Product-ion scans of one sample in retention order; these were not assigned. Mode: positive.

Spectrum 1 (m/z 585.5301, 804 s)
158.9674 | 18
238.2471 | 12
279.2315 | 12
300.2953 | 20
309.2257 | 13
328.3251 | 18
482.4140 | 13
582.5406 | 25
583.5548 | 18
585.5331 | 1000

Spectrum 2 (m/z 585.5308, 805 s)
109.1007 | 9
174.8296 | 9
308.1264 | 12
352.1874 | 9
352.2579 | 9
575.4354 | 11
582.5468 | 22
583.5380 | 10
583.5717 | 12
585.5310 | 1000

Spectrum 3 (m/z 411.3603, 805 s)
83.0491 | 59
83.0865 | 124
109.0638 | 69
143.9385 | 53
147.1189 | 53
188.9068 | 67
241.0350 | 63
255.9906 | 87
409.2047 | 59
411.3599 | 1000

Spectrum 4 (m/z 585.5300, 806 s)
283.2725 | 7
308.1211 | 9
310.3070 | 8
434.2611 | 7
533.3972 | 7
574.4213 | 8
575.4148 | 10
582.5344 | 7
583.5257 | 12
585.5316 | 1000

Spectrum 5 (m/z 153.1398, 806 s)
96.0442 | 45
116.0539 | 57
153.1375 | 1000

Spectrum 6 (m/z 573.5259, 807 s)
266.2827 | 27
267.2907 | 24
284.2990 | 49
285.2982 | 26
334.2348 | 30
552.5356 | 70
553.5365 | 65
570.5388 | 185
571.5372 | 101
573.5277 | 1000

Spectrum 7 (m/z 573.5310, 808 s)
254.2829 | 12
266.2851 | 48
284.2983 | 36
534.5311 | 12
552.5350 | 89
553.5446 | 25
570.5480 | 168
571.4822 | 26
571.5526 | 114
573.5306 | 1000

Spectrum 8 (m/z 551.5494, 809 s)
86.0960 | 65
312.2549 | 58
313.3235 | 329
314.3175 | 52
330.2666 | 56
341.3538 | 337
342.3517 | 54
492.5500 | 75
505.4924 | 60
551.5490 | 1000

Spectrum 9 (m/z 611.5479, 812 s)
163.1525 | 50
165.0932 | 59
284.2870 | 60
311.3071 | 42
563.5515 | 38
594.4481 | 60
609.4203 | 83
609.4760 | 130
609.7350 | 127
611.5493 | 1000

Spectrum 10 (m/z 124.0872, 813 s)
80.0510 | 16
124.0869 | 1000

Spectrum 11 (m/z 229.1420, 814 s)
121.0775 | 52
129.9660 | 44
145.9592 | 42
147.0944 | 68
163.9677 | 57
181.9651 | 44
184.2144 | 52
211.1295 | 102
229.1407 | 1000

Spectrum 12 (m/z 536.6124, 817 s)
282.3141 | 23
284.3349 | 72
285.3404 | 37
421.1593 | 18
482.5382 | 19
530.7136 | 19
534.5353 | 38
534.5706 | 25
534.6945 | 19
536.6130 | 1000

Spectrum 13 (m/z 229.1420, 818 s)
142.9925 | 47
148.0839 | 44
163.0087 | 53
163.9674 | 40
186.9881 | 58
189.1258 | 51
190.1093 | 58
190.9020 | 35
204.9974 | 49
229.1427 | 1000

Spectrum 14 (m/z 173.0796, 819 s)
104.0684 | 42
126.1241 | 53
130.0648 | 37
173.0794 | 1000

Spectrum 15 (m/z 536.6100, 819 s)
119.0762 | 42
280.2674 | 35
282.2787 | 36
282.3136 | 59
284.3265 | 36
298.2690 | 57
300.2920 | 39
326.8264 | 32
534.5598 | 71
536.6086 | 1000

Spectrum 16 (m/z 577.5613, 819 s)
321.2444 | 107
322.3143 | 138
339.3368 | 409
341.3528 | 435
342.3594 | 123
367.3628 | 170
574.5281 | 1000
575.3771 | 368
575.5336 | 314
575.5995 | 144

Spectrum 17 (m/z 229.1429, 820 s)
123.1177 | 67
158.9671 | 140
181.9722 | 59
184.8924 | 50
185.1093 | 129
188.0648 | 53
189.1175 | 73
204.1121 | 56
211.1532 | 70
229.1425 | 1000

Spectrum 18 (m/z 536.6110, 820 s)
148.0901 | 25
254.2877 | 50
269.1015 | 22
280.2603 | 28
282.3176 | 67
284.3447 | 34
311.2943 | 23
534.5082 | 27
534.5641 | 39
536.6089 | 1000

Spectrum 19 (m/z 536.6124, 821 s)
254.2659 | 38
282.2863 | 39
284.2957 | 33
285.3383 | 32
482.5206 | 27
492.5554 | 27
497.3692 | 31
534.5183 | 53
534.5629 | 59
536.6103 | 1000

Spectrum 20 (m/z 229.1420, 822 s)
92.9771 | 71
121.9757 | 74
130.0851 | 110
147.0190 | 68
170.0995 | 77
184.9935 | 89
186.9840 | 144
211.1244 | 64
220.1180 | 80
229.1414 | 1000

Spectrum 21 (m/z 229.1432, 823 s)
119.9770 | 62
121.9732 | 57
129.9721 | 52
145.9523 | 57
158.9647 | 62
163.9687 | 172
184.0851 | 67
190.9034 | 75
211.1277 | 70
229.1424 | 1000

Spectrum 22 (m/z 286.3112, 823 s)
158.9617 | 87
197.0073 | 118
220.8708 | 71
226.9524 | 83
230.8666 | 71
233.8697 | 71
238.8769 | 94
240.2327 | 98
257.8956 | 75
286.3132 | 1000

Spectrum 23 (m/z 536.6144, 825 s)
254.2831 | 52
264.2699 | 120
282.2828 | 61
282.3141 | 59
284.3328 | 56
492.5446 | 56
520.5031 | 39
533.5344 | 40
534.5572 | 100
536.6108 | 1000

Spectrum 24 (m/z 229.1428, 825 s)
119.9731 | 57
126.0534 | 57
181.9744 | 63
190.0867 | 60
211.1244 | 95
229.1425 | 1000

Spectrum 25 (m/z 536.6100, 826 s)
254.2903 | 47
264.2697 | 358
265.2708 | 47
282.2796 | 67
285.3348 | 75
492.5390 | 52
520.4975 | 144
521.5089 | 74
534.5621 | 49
536.6126 | 1000

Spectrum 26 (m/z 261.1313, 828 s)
90.9772 | 198
149.0962 | 63
161.0878 | 132
176.1184 | 89
196.0074 | 46
259.0808 | 43
261.1309 | 1000

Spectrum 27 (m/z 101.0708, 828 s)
100.0784 | 132
100.5102 | 55
101.0714 | 1000

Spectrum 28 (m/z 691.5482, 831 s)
301.2346 | 21
353.2689 | 17
382.4212 | 17
411.3088 | 23
687.5855 | 25
688.5822 | 32
689.3965 | 18
689.5835 | 75
689.6417 | 18
691.5477 | 1000

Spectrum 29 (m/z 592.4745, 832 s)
188.1070 | 45
189.1181 | 55
202.1236 | 85
216.1387 | 52
548.4125 | 79
576.4408 | 291
577.4485 | 151
590.4750 | 278
590.5674 | 47
592.4711 | 1000

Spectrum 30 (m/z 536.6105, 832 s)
252.2686 | 39
254.2807 | 40
264.2721 | 198
265.2761 | 71
282.2861 | 101
284.3332 | 49
520.5082 | 158
521.5052 | 57
534.5591 | 101
536.6121 | 1000

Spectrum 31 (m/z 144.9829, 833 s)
104.0448 | 52
109.0990 | 44
121.9677 | 1000
123.9634 | 114
131.9580 | 39
133.9599 | 77
144.9807 | 568

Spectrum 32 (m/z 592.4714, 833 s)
174.0963 | 29
202.1233 | 73
216.1443 | 32
217.1492 | 62
310.1429 | 31
548.4250 | 31
576.4428 | 179
577.4431 | 138
590.4725 | 172
592.4738 | 1000

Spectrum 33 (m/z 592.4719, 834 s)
188.1107 | 39
202.1259 | 75
549.4207 | 25
576.4388 | 210
577.4445 | 76
578.4456 | 23
589.4072 | 22
589.5593 | 42
590.4704 | 118
592.4712 | 1000

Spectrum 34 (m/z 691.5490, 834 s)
263.1629 | 22
265.2621 | 23
351.2500 | 29
362.2229 | 29
581.8706 | 33
651.7037 | 33
688.5303 | 40
688.5833 | 34
689.5670 | 91
691.5472 | 1000

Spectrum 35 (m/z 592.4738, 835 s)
173.0886 | 34
202.1234 | 112
217.1463 | 44
548.4114 | 37
576.4424 | 157
577.4535 | 90
578.4506 | 31
590.4722 | 140
590.5767 | 29
592.4716 | 1000

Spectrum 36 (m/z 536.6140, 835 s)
264.2687 | 559
265.2786 | 92
268.3027 | 45
282.2777 | 113
492.5452 | 55
502.5069 | 46
520.5081 | 127
521.5255 | 65
534.5547 | 239
536.6144 | 1000

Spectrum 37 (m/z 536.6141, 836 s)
142.9369 | 59
254.2874 | 112
264.2704 | 305
268.3042 | 49
284.3276 | 50
492.5474 | 66
520.5069 | 163
521.5087 | 122
534.5662 | 141
536.6134 | 1000

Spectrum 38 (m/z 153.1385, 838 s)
135.0574 | 61
153.1401 | 1000

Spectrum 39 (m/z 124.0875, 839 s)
120.8657 | 23
124.0879 | 1000

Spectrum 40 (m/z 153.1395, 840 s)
135.0920 | 161
153.1392 | 1000

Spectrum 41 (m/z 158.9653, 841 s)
86.0952 | 65
90.9761 | 1000
91.9793 | 50
123.9669 | 47
158.9646 | 115

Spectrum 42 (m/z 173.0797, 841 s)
126.0938 | 89
173.0812 | 1000

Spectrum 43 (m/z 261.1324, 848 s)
90.9746 | 110
177.0966 | 145
190.1207 | 120
218.1441 | 105
233.0002 | 75
261.1332 | 1000

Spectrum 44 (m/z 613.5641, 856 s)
156.1752 | 21
239.9876 | 20
282.2444 | 20
433.4134 | 22
520.5115 | 17
610.4128 | 22
611.3780 | 25
611.4669 | 24
611.5107 | 26
613.5650 | 1000

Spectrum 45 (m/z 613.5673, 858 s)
278.2491 | 17
442.5245 | 19
522.5712 | 18
548.2259 | 22
569.5123 | 19
610.5474 | 19
611.4322 | 19
611.5757 | 18
611.6211 | 17
613.5646 | 1000

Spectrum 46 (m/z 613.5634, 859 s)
133.1006 | 38
185.9829 | 33
277.2610 | 29
286.1170 | 35
336.2211 | 35
336.3242 | 31
565.5569 | 68
588.9012 | 30
611.5118 | 40
613.5651 | 1000

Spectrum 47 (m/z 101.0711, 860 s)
100.5090 | 51
101.0721 | 1000

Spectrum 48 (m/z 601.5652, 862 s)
165.0886 | 15
181.0478 | 18
278.2853 | 15
324.3130 | 14
502.8847 | 21
538.8059 | 14
599.3083 | 17
599.5314 | 125
599.6092 | 17
601.5637 | 1000

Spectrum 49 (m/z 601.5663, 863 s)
87.0473 | 13
218.9530 | 12
314.3003 | 12
555.8393 | 11
563.2638 | 22
598.4830 | 25
598.5538 | 15
599.4636 | 18
599.5372 | 132
601.5645 | 1000

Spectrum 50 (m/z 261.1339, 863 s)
90.9748 | 121
194.0154 | 95
245.1616 | 106
261.1354 | 1000

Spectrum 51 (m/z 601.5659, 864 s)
80.9459 | 13
334.2419 | 10
341.3581 | 9
367.3734 | 10
413.2310 | 11
414.3038 | 10
591.6187 | 9
598.6202 | 15
599.5399 | 120
601.5662 | 1000

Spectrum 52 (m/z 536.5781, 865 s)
254.2841 | 20
281.2970 | 32
282.2798 | 80
282.3142 | 19
283.2874 | 18
284.2968 | 70
299.3087 | 20
534.4911 | 18
534.5659 | 31
536.5807 | 1000

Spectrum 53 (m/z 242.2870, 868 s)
138.1292 | 93
146.0734 | 105
165.1366 | 160
172.9778 | 84
175.0996 | 139
199.2243 | 76
200.1185 | 89
202.9927 | 89
242.2896 | 1000

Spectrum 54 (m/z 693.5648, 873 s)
85.9670 | 16
568.2376 | 18
621.3663 | 15
622.7940 | 15
634.4169 | 15
667.7546 | 15
668.1260 | 15
680.4533 | 14
691.4630 | 33
693.5654 | 1000

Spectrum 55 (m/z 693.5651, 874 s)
307.7019 | 17
353.2632 | 14
447.7004 | 15
467.3317 | 16
668.4517 | 20
686.8058 | 14
690.4842 | 18
690.6099 | 27
691.4669 | 33
693.5659 | 1000

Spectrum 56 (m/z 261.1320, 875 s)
125.0848 | 172
150.0424 | 90
179.1074 | 328
200.1185 | 164
217.1467 | 119
219.1407 | 224
232.1844 | 164
261.1322 | 1000

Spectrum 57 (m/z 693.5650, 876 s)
101.0711 | 30
158.9624 | 29
216.9232 | 33
353.2675 | 22
667.7798 | 33
674.4599 | 25
689.9954 | 24
691.4725 | 29
691.5777 | 48
693.5642 | 1000

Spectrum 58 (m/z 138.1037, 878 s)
123.0841 | 82
138.1032 | 1000

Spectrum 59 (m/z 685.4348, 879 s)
157.1057 | 39
200.9592 | 39
287.1865 | 42
380.7282 | 39
505.3322 | 46
563.3815 | 49
658.1153 | 45
665.9588 | 50
682.8678 | 48
685.4406 | 1000

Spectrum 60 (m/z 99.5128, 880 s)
74.9361 | 229
78.9988 | 64
88.0050 | 314
97.0095 | 1000
97.8759 | 40
98.0080 | 163

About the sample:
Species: Mus musculus
MS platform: maXis
Preparation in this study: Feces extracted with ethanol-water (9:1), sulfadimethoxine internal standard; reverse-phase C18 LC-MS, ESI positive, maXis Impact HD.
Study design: Fecal metabolomics of mice on high-fat or normal chow diet across NAFLD, NASH and HCC models, including knockouts of immune genes (Iga, Cd8a, Rag1) and antibiotic treatment. The design compares immune-deficient mice with wild-type controls and diets.
Health: CD8KO
Material: feces
Method: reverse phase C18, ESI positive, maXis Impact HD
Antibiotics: none
Time: 11 months
Extract: ethanol-water (9:1)
Treatment: normal chow diet
Genotype: Cd8a knockout
Strain: C57Bl/6
Project: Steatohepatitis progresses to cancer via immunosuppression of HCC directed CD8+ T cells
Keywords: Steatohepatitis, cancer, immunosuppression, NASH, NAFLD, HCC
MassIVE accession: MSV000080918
